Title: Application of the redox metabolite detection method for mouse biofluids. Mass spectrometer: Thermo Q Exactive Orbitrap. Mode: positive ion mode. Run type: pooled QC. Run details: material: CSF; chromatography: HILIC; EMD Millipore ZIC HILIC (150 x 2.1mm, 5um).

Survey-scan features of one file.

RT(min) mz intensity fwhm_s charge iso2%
2.45 261.121 3.3e4 15 - -
2.45 285.199 2.6e4 8 - -
2.45 223.052 2.3e4 12 - -
2.45 142.086 2.2e4 21 - -
2.48 234.134 1.5e4 8 - -
2.50 196.105 2.5e4 12 - -
2.50 138.055 2.0e4 38 - -
2.50 268.190 2.0e4 27 - -
2.53 266.914 2.4e4 9 - -
2.53 102.055 2.3e4 12 - -
2.55 364.136 3.2e4 170 - -
2.55 278.247 2.0e4 17 - -
2.58 183.138 2.5e4 20 - -
2.58 141.051 2.0e4 9 - -
2.58 638.570 2.0e4 15 - -
2.58 194.154 1.6e4 8 - -
2.61 177.112 3.3e4 44 - -
2.61 240.180 2.9e4 18 - -
2.61 168.946 2.4e4 44 - -
2.61 322.909 2.3e4 48 - -
2.63 556.441 2.9e4 266 - -
2.63 332.999 2.4e4 36 - -
2.63 427.959 2.4e4 11 - -
2.63 304.899 2.3e4 11 - -
2.63 863.786 2.2e4 23 - -
2.63 215.164 2.1e4 17 - -
2.66 334.338 2.9e4 21 - -
2.66 199.071 2.7e4 12 - -
2.66 657.585 2.3e4 11 - -
2.66 853.801 2.3e4 33 - -
2.66 148.060 2.2e4 21 - -
2.66 126.055 2.0e4 29 - -
2.66 199.217 2.0e4 14 - -
2.66 835.756 1.7e4 12 - -
2.68 120.089 2.2e4 23 - -
2.68 159.100 1.7e4 15 - -
2.71 577.413 3.3e4 133 - -
2.71 222.052 3.2e4 9 - -
2.71 169.097 3.1e4 24 - -
2.71 354.123 2.8e4 51 - -
